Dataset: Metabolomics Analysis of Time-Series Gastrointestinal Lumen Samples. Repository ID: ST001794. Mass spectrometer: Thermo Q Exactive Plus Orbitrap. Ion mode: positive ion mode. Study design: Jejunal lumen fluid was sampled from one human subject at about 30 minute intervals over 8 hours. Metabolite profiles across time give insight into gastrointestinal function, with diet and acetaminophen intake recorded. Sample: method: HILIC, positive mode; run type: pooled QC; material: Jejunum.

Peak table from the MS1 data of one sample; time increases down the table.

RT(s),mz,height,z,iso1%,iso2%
779,118.065,2.4e6,-,-,-
779,83.061,5.2e5,-,-,-
779,88.076,2.5e6,-,-,-
780,90.092,1.5e6,-,-,-
781,111.092,1.3e6,-,-,-
781,139.123,1.2e6,1,11,-
781,60.045,9.6e5,-,-,-
781,214.150,5.9e5,-,-,-
781,83.061,5.6e5,-,-,-
781,77.039,2.0e6,-,-,-
781,75.100,9.9e5,-,-,-
782,90.092,1.5e6,-,-,-
782,102.128,1.4e6,-,-,-
782,122.097,1.2e6,-,-,-
782,118.065,2.4e6,-,-,-
783,75.100,9.2e5,-,-,-
784,88.112,6.2e5,-,-,-
784,118.065,2.2e6,-,-,-
784,60.045,8.1e5,-,-,-
784,134.118,3.2e5,-,-,-
785,111.092,1.2e6,-,-,-
785,118.065,2.3e6,-,-,-
785,167.155,5.4e5,-,-,-
785,95.049,4.5e5,-,-,-
785,90.092,1.2e6,-,-,-
785,163.133,9.0e5,-,-,-
786,214.149,6.7e5,-,-,-
786,101.079,4.7e5,1,5,-
787,102.128,1.4e6,-,-,-
787,122.097,1.2e6,-,-,-
787,83.061,6.1e5,-,-,-
787,111.092,1.3e6,-,-,-
787,95.049,5.5e5,-,-,-
787,113.108,2.5e6,-,-,-
787,118.065,2.5e6,-,-,-
788,88.076,2.5e6,-,-,-
788,60.045,9.8e5,-,-,-
789,77.039,1.7e6,1,8,-
789,102.128,1.2e6,-,-,-
789,111.092,1.2e6,-,-,-
789,122.097,1.2e6,-,-,-
789,88.112,5.4e5,-,-,-
790,61.040,2.7e5,-,-,-
790,102.128,1.3e6,-,-,-
791,90.092,1.1e6,-,-,-
791,88.112,5.5e5,-,-,-
791,115.123,5.1e5,-,-,-
791,83.061,5.3e5,-,-,-
791,122.097,1.3e6,-,-,-
792,83.061,6.0e5,-,-,-
793,115.123,4.9e5,-,-,-
793,214.034,6.5e5,-,-,-
793,210.198,2.2e5,-,-,-
794,77.039,2.0e6,1,8,-
794,111.092,1.4e6,-,-,-
794,102.128,1.2e6,-,-,-
794,139.123,1.1e6,-,-,-
794,83.061,6.3e5,-,-,-
794,88.112,5.1e5,-,-,-
794,118.087,1.3e6,-,-,-
795,60.045,8.3e5,-,-,-
795,90.092,9.5e5,-,-,-
795,214.146,6.9e5,-,-,-
796,88.112,5.5e5,-,-,-
796,122.097,1.2e6,-,-,-
796,139.123,1.0e6,-,-,-
797,101.079,5.2e5,-,-,-
797,61.040,3.2e5,-,-,-
797,116.107,4.6e5,-,-,-
798,118.087,1.2e6,-,-,-
798,83.061,6.7e5,-,-,-
798,60.045,8.5e5,-,-,-
799,122.097,1.2e6,-,-,-
799,139.123,1.0e6,-,-,-
799,214.081,1.4e6,-,-,-
799,214.031,6.0e5,-,-,-
800,113.108,2.1e6,-,-,-
802,214.150,5.5e5,-,-,-
802,60.045,9.9e5,-,-,-
803,77.039,1.9e6,-,-,-
804,214.034,6.0e5,-,-,-
804,122.097,1.2e6,-,-,-
804,102.128,1.0e6,-,-,-
804,139.123,9.7e5,-,-,-
804,116.107,4.5e5,-,-,-
804,72.081,2.5e6,-,-,-
804,113.108,2.2e6,-,-,-
805,111.092,1.1e6,-,-,-
805,60.045,9.0e5,-,-,-
805,214.148,6.6e5,-,-,-
805,214.030,5.0e5,-,-,-
806,83.061,6.5e5,-,-,-
806,102.128,9.2e5,-,-,-
806,60.045,1.2e6,-,-,-
807,72.081,2.1e6,-,-,-
807,122.097,1.3e6,-,-,-
807,214.036,4.2e5,-,-,-
807,111.092,1.2e6,1,9,-
807,214.143,2.6e5,-,-,-
807,113.108,1.8e6,-,-,-
807,102.128,1.0e6,-,-,-
807,115.123,4.4e5,-,-,-
808,83.061,6.7e5,-,-,-
808,163.133,9.7e5,-,-,-
808,214.150,4.7e5,-,-,-
808,72.081,2.1e6,-,-,-
808,90.092,6.2e5,-,-,-
809,72.081,2.0e6,-,-,-
809,75.100,7.6e5,-,-,-
809,83.061,5.9e5,-,-,-
809,139.123,1.0e6,-,-,-
809,88.112,5.2e5,-,-,-
809,114.092,5.1e5,-,-,-
810,92.037,2.2e5,-,-,-
811,214.144,3.6e5,-,-,-
811,77.039,1.7e6,-,-,-
811,88.112,4.3e5,-,-,-
812,90.092,4.6e5,-,-,-
812,75.100,7.1e5,-,-,-
813,102.128,9.8e5,-,-,-
813,88.112,5.2e5,-,-,-
813,72.081,1.9e6,-,-,-
814,77.039,1.7e6,-,-,-
814,118.065,2.5e6,-,-,-
814,122.097,1.3e6,-,-,-
814,60.045,9.0e5,-,-,-
815,142.004,2.2e5,-,-,-
815,72.081,1.7e6,-,-,-
815,101.079,5.2e5,-,-,-
815,214.030,6.0e5,-,-,-
816,77.039,1.8e6,-,-,-
816,139.123,9.2e5,-,-,-
816,83.061,6.9e5,-,-,-
816,214.148,6.3e5,-,-,-
817,95.049,4.4e5,-,-,-
817,88.112,4.5e5,-,-,-
818,114.092,4.9e5,-,-,-
818,72.081,1.5e6,1,6,-
818,214.144,5.1e5,-,-,-
819,83.061,7.4e5,-,-,-
820,122.097,1.4e6,1,12,-
820,83.061,7.9e5,-,-,-
820,113.108,1.5e6,-,-,-
820,111.092,1.0e6,-,-,-
820,84.081,3.8e5,-,-,-
821,118.066,2.3e6,-,-,-
821,88.112,4.3e5,-,-,-
821,80.948,3.8e5,-,-,-
821,122.097,1.3e6,-,-,-
822,72.081,1.5e6,1,7,-
822,214.151,3.7e5,-,-,-
822,119.069,2.9e5,-,-,-
822,77.039,1.7e6,-,-,-
823,118.066,2.5e6,-,-,-
823,122.097,1.5e6,-,-,-
823,214.031,5.4e5,-,-,-
823,214.145,5.4e5,-,-,-
823,114.092,4.8e5,-,-,-
823,80.948,3.4e5,-,-,-
824,113.108,1.4e6,-,-,-
824,111.092,9.5e5,-,-,-
825,60.045,9.0e5,-,-,-
825,118.087,8.2e5,-,-,-
825,88.112,4.0e5,-,-,-
825,60.045,1.1e6,-,-,-
825,214.150,5.1e5,-,-,-
826,118.066,2.2e6,-,-,-
826,77.039,1.8e6,-,-,-
826,84.081,4.2e5,-,-,-
826,95.049,4.6e5,-,-,-
826,102.128,7.3e5,-,-,-
826,144.983,5.7e5,-,-,-
827,122.097,1.4e6,-,-,-
827,111.092,1.0e6,-,-,-
827,75.100,5.8e5,-,-,-
827,214.029,3.9e5,-,-,-
827,139.123,6.6e5,-,-,-
827,214.148,6.5e5,1,10,-
828,83.061,7.5e5,-,-,-
829,77.039,1.9e6,-,-,-
830,139.123,6.6e5,-,-,-
830,196.174,2.6e5,-,-,-
830,84.081,4.5e5,-,-,-
831,72.081,1.1e6,-,-,-
831,101.079,5.3e5,-,-,-
831,122.097,1.5e6,-,-,-
831,214.102,1.2e6,1,10,-
832,72.081,1.1e6,-,-,-
832,84.081,4.8e5,-,-,-
833,88.112,4.1e5,-,-,-
833,77.039,1.9e6,1,8,-
833,122.097,1.5e6,-,-,-
833,118.087,6.9e5,-,-,-
834,214.145,5.1e5,-,-,-
834,60.045,1.0e6,-,-,-
834,214.030,4.3e5,-,-,-
834,122.097,1.5e6,-,-,-
834,111.092,8.8e5,-,-,-
834,135.102,5.9e5,-,-,-
834,84.081,6.2e5,-,-,-
